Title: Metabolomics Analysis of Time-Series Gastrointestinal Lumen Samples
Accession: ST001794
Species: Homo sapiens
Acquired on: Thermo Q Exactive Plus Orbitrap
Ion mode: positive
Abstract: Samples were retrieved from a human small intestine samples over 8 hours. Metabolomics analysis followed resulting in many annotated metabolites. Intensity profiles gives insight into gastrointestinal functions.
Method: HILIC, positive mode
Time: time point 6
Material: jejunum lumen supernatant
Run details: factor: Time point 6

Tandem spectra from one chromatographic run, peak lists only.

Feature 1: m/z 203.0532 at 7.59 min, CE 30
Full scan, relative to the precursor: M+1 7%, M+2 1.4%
203.0074 (0.009) 203.0532 (1.000)

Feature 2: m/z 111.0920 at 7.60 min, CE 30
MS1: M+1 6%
70.0654 (0.218) 111.0920 (1.000)

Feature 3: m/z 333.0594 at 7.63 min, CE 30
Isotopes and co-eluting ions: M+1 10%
65.8774 (0.069) 72.5014 (0.073) 76.7466 (0.070) 79.7972 (0.081) 145.7376 (0.067) 189.6049 (0.070) 333.0581 (1.000)

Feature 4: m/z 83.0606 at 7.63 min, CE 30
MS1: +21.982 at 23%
56.0498 (0.017) 83.0606 (1.000)

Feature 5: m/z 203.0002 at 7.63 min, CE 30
203.0091 (0.007) 203.0533 (1.000)

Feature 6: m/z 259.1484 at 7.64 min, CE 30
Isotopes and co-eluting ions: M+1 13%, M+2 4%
52.5212 (0.704) 54.5703 (0.787) 73.7376 (0.938) 80.5316 (0.864) 144.2085 (0.828) 172.3800 (1.000) 201.0456 (0.987)

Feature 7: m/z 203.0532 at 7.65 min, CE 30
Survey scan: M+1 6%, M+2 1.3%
203.0533 (1.000)

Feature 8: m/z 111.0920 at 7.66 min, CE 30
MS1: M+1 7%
70.0653 (0.228) 111.0920 (1.000)

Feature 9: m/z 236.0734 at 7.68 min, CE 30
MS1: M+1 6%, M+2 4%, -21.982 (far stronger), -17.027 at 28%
85.0723 (0.064) 124.9012 (0.072) 141.0015 (0.137) 202.0819 (0.120) 219.0485 (1.000) 236.0721 (0.152)

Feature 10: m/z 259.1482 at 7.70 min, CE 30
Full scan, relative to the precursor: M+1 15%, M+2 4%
75.1975 (0.239) 198.5309 (1.000) 203.2839 (0.311)

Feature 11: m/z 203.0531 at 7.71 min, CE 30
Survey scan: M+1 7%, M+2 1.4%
203.0092 (0.007) 203.0532 (1.000)

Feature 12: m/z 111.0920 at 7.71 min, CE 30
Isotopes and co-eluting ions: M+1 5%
70.0654 (0.229) 111.0920 (1.000)

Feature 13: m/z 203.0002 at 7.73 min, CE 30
203.0533 (1.000) 203.0991 (0.010)

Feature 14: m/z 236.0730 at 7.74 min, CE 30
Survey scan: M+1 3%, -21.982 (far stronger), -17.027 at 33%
98.0397 (0.081) 141.0007 (0.186) 173.7841 (0.085) 219.0487 (1.000) 236.0721 (0.139)

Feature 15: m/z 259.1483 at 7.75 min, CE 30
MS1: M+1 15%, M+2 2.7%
79.2465 (0.815) 112.4335 (0.883) 126.4868 (1.000) 146.3154 (0.820) 240.4386 (0.889)

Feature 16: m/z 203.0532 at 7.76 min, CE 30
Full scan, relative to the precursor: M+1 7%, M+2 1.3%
198.5296 (0.011) 203.0532 (1.000)

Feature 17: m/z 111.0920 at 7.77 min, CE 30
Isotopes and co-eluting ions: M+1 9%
70.0653 (0.217) 111.0919 (1.000)

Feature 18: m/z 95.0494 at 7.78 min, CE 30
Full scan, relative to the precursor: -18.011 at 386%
67.0544 (0.081) 95.0494 (1.000)

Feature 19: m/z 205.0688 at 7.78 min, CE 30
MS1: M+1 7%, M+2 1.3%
205.0233 (0.008) 205.0689 (1.000) 205.1278 (0.006)

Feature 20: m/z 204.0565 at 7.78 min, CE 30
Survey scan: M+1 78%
67.0945 (0.024) 77.0435 (0.026) 204.0566 (1.000)

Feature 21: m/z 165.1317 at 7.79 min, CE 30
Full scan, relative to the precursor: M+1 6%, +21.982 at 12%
85.0286 (0.026) 103.0392 (0.159) 105.1105 (0.037) 165.1317 (1.000)

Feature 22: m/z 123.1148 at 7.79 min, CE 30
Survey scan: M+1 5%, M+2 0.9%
77.1092 (1.000) 77.1131 (0.020) 123.1148 (0.333)

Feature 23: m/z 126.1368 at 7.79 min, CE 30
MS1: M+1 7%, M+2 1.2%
62.0984 (0.045) 80.1311 (1.000) 126.1366 (0.023)

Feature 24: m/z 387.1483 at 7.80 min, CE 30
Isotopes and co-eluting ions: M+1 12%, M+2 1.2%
205.0689 (1.000)

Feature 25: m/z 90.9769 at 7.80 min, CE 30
59.7746 (1.000) 62.9822 (0.902) 65.5187 (0.915)

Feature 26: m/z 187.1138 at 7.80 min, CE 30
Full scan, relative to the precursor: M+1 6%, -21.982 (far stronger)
82.0650 (0.026) 125.0212 (1.000) 142.0971 (0.029) 143.0315 (0.030) 187.1138 (0.365)

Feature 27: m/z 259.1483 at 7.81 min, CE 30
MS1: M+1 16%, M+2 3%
150.0316 (0.671) 202.1879 (1.000) 220.8458 (0.663) 242.8873 (0.627) 255.2807 (0.629)

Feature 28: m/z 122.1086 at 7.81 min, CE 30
76.1030 (1.000) 122.1084 (0.313)

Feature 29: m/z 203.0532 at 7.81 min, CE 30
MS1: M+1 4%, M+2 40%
86.0966 (0.254) 100.0759 (0.146) 132.1020 (0.045) 197.1938 (0.052) 203.0532 (1.000)

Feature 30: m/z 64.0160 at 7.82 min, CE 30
53.9407 (1.000) 56.4384 (0.974)

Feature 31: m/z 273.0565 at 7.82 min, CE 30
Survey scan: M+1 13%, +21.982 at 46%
205.0689 (1.000) 227.0508 (0.155)

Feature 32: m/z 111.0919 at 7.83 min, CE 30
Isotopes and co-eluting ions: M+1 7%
70.0653 (0.213) 111.0919 (1.000)

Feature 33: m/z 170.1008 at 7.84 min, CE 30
70.0184 (0.006) 92.0499 (0.008) 95.0494 (0.013) 124.1123 (0.010) 125.1157 (0.012) 141.0005 (0.011) 160.1722 (0.006) 170.1002 (1.000)

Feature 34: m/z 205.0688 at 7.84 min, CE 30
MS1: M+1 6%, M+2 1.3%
205.0223 (0.009) 205.0688 (1.000) 205.1132 (0.006)

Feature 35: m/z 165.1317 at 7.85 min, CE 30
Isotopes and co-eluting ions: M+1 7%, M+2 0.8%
85.0286 (0.028) 103.0392 (0.155) 105.1103 (0.033) 165.1317 (1.000)

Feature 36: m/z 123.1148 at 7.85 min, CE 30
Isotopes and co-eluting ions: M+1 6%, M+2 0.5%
77.1093 (1.000) 77.1130 (0.020) 123.1149 (0.336)

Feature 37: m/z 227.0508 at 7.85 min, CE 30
90.9768 (1.000) 158.9645 (0.117) 227.0507 (0.110)

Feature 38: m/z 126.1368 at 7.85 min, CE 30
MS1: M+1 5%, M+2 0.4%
62.0985 (0.059) 80.1311 (1.000)

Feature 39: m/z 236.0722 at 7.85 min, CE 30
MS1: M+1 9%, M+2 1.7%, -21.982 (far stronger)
141.0015 (0.045) 219.0485 (0.397) 236.0724 (1.000)

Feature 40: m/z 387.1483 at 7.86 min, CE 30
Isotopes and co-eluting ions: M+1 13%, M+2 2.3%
205.0690 (1.000)
